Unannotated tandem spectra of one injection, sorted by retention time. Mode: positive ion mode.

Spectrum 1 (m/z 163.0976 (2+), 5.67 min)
strong (>30%): 55.055 57.070 89.060
medium (5-30%): 83.086 101.096 107.070 110.626 122.072 163.098
weak (<5%): 50.189 62.325 68.042 71.192 104.977 113.933 144.559 167.597

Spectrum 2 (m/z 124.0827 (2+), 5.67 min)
strong (>30%): 83.056 83.060
medium (5-30%): 56.050 73.838 81.045 82.052 83.024 97.076 107.060

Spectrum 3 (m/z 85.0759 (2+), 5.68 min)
strong (>30%): 85.076
medium (5-30%): 58.065 68.050

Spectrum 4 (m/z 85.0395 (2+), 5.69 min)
strong (>30%): 85.040
weak (<5%): 68.050

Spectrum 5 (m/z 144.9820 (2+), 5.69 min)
strong (>30%): 121.966
medium (5-30%): 62.929
weak (<5%): 89.060 103.955 144.982

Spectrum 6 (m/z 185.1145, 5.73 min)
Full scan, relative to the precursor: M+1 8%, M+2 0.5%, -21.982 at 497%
strong (>30%): 185.115
weak (<5%): 56.056 59.061 69.070 80.917 84.877 103.889 109.101 112.076 123.117 131.045 139.075

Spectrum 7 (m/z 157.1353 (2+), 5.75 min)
strong (>30%): 58.065 59.069
medium (5-30%): 83.049 84.052
weak (<5%): 55.055

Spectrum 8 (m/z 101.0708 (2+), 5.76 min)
strong (>30%): 57.070 59.061
medium (5-30%): 55.055 58.029 60.045 101.071
weak (<5%): 53.003 56.050 84.068

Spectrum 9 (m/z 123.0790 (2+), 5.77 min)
strong (>30%): 82.053
weak (<5%): 123.079

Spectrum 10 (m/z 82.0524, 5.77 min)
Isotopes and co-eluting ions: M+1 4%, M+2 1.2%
strong (>30%): 55.037 82.052
medium (5-30%): 54.034 66.031

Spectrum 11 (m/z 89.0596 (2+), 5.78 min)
strong (>30%): 89.060
medium (5-30%): 72.044
weak (<5%): 57.198 59.603 61.047 66.510 68.263 71.068 71.546 79.313 85.480 105.747

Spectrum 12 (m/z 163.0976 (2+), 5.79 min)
strong (>30%): 54.034 57.070 81.045 89.060 122.071 163.098
medium (5-30%): 55.055 101.096 107.070 136.087
weak (<5%): 82.053 83.085 121.076 123.079 140.082

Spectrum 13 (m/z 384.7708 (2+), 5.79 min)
strong (>30%): 102.091 123.117 202.107
medium (5-30%): 62.060 81.070 84.081 184.170 193.138 234.177 284.185 302.196 334.727 384.772 485.286 585.374
weak (<5%): 85.065 128.107 335.229

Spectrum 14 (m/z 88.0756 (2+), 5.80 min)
strong (>30%): 88.076
medium (5-30%): 70.065
weak (<5%): 60.045 72.998

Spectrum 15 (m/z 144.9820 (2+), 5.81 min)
strong (>30%): 121.966
medium (5-30%): 62.929
weak (<5%): 103.955 144.982

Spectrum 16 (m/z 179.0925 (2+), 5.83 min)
strong (>30%): 137.082
medium (5-30%): 56.013 95.060 97.040 179.093
weak (<5%): 68.049 96.055 110.071 161.082

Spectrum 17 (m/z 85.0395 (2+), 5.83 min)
strong (>30%): 85.040
weak (<5%): 57.045 68.050

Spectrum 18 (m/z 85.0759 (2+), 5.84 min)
strong (>30%): 85.040
weak (<5%): 85.076

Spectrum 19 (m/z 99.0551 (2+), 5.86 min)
strong (>30%): 99.055
medium (5-30%): 56.050 57.045 58.029 58.065 72.044 81.070 82.048 82.065
weak (<5%): 54.034 55.037 55.055 58.053 71.049 71.060 79.054 81.045

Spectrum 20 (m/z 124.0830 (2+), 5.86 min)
strong (>30%): 124.087
weak (<5%): 73.837 82.053 83.024 83.056 83.060

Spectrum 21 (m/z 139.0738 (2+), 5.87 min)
strong (>30%): 55.055 68.997 69.034 69.070 98.047 111.008 139.075
medium (5-30%): 56.050 57.021 58.029 83.049 93.070 95.086 97.065 97.076 98.071 121.101 122.071

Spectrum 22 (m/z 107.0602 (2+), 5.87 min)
strong (>30%): 66.034
medium (5-30%): 89.060 107.060
weak (<5%): 56.050 63.044 79.054 80.049 91.054

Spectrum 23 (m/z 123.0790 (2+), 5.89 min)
strong (>30%): 82.053
medium (5-30%): 123.079

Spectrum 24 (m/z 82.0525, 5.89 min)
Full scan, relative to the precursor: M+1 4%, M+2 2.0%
strong (>30%): 50.749 54.770 56.869 57.097 60.621 62.590 68.310 70.089 70.697 77.387

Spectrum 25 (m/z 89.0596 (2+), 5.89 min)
strong (>30%): 89.060
medium (5-30%): 71.069 72.044 79.552
weak (<5%): 50.386 50.550 53.215 63.662 63.760 77.212 77.444 91.621 96.802 99.934 103.839

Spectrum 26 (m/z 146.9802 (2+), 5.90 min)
strong (>30%): 123.964
medium (5-30%): 64.927
weak (<5%): 105.045 105.954 146.980

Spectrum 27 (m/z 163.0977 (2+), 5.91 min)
strong (>30%): 54.034 57.070 81.045 89.060 122.071 163.098
medium (5-30%): 55.055 101.096 122.048 123.079 136.087 140.082
weak (<5%): 82.052 83.086 95.060 107.070

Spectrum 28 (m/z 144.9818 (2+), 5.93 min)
strong (>30%): 121.966
medium (5-30%): 62.929 103.955
weak (<5%): 89.060 144.982

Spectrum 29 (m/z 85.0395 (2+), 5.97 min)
strong (>30%): 85.040
weak (<5%): 68.049

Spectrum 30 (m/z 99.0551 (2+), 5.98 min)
strong (>30%): 57.045 58.029 99.055
medium (5-30%): 56.050 58.065 72.044 81.070 82.048 82.065
weak (<5%): 54.034 55.037 55.055 58.053 71.049 71.060 81.045 84.056 91.622

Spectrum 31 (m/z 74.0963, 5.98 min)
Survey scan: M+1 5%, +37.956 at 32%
strong (>30%): 74.096
weak (<5%): 56.050

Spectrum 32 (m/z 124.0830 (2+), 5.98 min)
strong (>30%): 124.087
weak (<5%): 82.052 83.024 83.056 83.060

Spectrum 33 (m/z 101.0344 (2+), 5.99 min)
strong (>30%): 57.070 59.061
medium (5-30%): 55.055 60.045 101.035
weak (<5%): 53.003 56.050 58.029 84.068

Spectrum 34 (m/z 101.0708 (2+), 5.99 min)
strong (>30%): 57.070 59.061
medium (5-30%): 55.055 60.045 101.071
weak (<5%): 53.003 56.050 58.029 84.068

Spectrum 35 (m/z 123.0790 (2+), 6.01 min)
strong (>30%): 82.053
medium (5-30%): 123.079

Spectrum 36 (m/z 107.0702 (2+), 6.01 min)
strong (>30%): 66.034 89.060
weak (<5%): 79.054

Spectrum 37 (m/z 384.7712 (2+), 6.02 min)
strong (>30%): 102.091 123.117
medium (5-30%): 62.060 81.070 84.081 85.065 128.107 184.170 193.139 202.107 234.177 284.185 285.179 302.196 334.727 384.771 485.286 585.374

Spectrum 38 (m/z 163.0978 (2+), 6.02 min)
strong (>30%): 55.055 57.070 89.060 122.071 163.098
medium (5-30%): 54.034 81.045 83.086 101.096 107.070 136.087
weak (<5%): 59.928 71.744 105.232 120.747 124.788 127.115 160.446

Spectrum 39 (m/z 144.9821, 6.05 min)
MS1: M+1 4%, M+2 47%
strong (>30%): 121.966
medium (5-30%): 62.929
weak (<5%): 57.070 89.060 103.955 144.982

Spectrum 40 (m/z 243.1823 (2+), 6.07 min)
strong (>30%): 57.070 85.065 89.060 143.094 161.082 193.139 202.109 245.149 345.238
medium (5-30%): 81.070 99.055 101.096 123.078 123.117 125.071 165.107 225.164 227.139

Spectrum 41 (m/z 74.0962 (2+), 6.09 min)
strong (>30%): 74.096
weak (<5%): 56.050 57.034

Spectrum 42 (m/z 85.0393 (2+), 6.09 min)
strong (>30%): 85.040
weak (<5%): 68.049

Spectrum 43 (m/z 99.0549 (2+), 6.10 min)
strong (>30%): 58.029 99.055
medium (5-30%): 56.050 57.045 72.044 81.070 82.048 82.065
weak (<5%): 54.034 55.037 57.021 58.053 58.065 71.049 71.060 79.054 81.045

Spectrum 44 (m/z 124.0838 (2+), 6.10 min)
strong (>30%): 124.087
weak (<5%): 82.052 83.056 83.060 114.525

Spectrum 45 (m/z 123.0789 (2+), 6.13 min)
strong (>30%): 82.053
medium (5-30%): 123.080

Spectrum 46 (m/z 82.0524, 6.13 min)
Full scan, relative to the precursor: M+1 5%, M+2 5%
strong (>30%): 54.034 55.038 82.052
medium (5-30%): 67.029

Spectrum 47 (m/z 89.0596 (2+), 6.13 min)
strong (>30%): 89.060
medium (5-30%): 72.044
weak (<5%): 51.217 51.900 53.850 55.190 59.952 68.838 68.887 71.069 71.271 74.397 76.944 86.613 91.622 93.715 97.446 107.310

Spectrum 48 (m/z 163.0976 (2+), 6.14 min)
strong (>30%): 54.034 81.045 122.071 163.098
medium (5-30%): 55.055 57.070 82.052 89.060 101.096 107.070 136.087
weak (<5%): 83.085 122.047 123.079 140.082

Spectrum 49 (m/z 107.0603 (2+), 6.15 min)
strong (>30%): 66.034 89.060
medium (5-30%): 107.060
weak (<5%): 79.054 80.049 91.054

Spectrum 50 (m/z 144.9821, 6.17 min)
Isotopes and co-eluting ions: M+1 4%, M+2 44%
strong (>30%): 121.966
medium (5-30%): 62.929
weak (<5%): 57.070 89.060 103.955 144.982

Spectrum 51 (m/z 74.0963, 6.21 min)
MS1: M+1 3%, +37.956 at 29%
strong (>30%): 74.096
weak (<5%): 56.050

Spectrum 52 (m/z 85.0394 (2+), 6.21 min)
strong (>30%): 85.040
weak (<5%): 67.054 68.050

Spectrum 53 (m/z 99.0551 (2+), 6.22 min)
strong (>30%): 99.055
medium (5-30%): 56.050 57.045 58.029 72.044 81.070 82.048
weak (<5%): 54.034 55.037 57.021 58.053 58.065 71.049 71.060 72.068 79.054 81.045 82.065

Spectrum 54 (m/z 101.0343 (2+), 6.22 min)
strong (>30%): 57.070 59.061
medium (5-30%): 55.055 60.045 101.035
weak (<5%): 53.002 56.050 58.029 84.068

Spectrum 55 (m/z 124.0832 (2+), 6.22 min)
strong (>30%): 124.087
medium (5-30%): 83.060
weak (<5%): 53.530 61.980 62.345 62.910 94.497 96.080 103.969 104.138 116.286 125.893 141.666 143.509

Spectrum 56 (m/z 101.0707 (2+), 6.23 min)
strong (>30%): 57.070 59.061
medium (5-30%): 55.055 58.029 60.045 101.071
weak (<5%): 53.003 56.050 84.068

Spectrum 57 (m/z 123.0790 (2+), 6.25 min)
strong (>30%): 82.053
medium (5-30%): 123.079

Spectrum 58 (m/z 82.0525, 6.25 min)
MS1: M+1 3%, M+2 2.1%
strong (>30%): 54.034 55.037 82.053
medium (5-30%): 55.031 62.955

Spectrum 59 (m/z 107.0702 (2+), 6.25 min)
strong (>30%): 66.034 89.060
medium (5-30%): 63.044
weak (<5%): 53.729 57.704 72.255 73.733 75.296 75.640 78.301 79.054 80.100 86.669 91.054 107.070 119.061

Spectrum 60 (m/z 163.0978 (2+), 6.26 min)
strong (>30%): 54.034 57.070 81.045 89.060 122.071 163.098
medium (5-30%): 55.055 101.096 107.070
weak (<5%): 77.885 82.052 83.085 105.033 123.079 136.087 140.082

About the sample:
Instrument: Thermo Exactive Plus Orbitrap
Run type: blank
Method: HILIC, positive mode
Data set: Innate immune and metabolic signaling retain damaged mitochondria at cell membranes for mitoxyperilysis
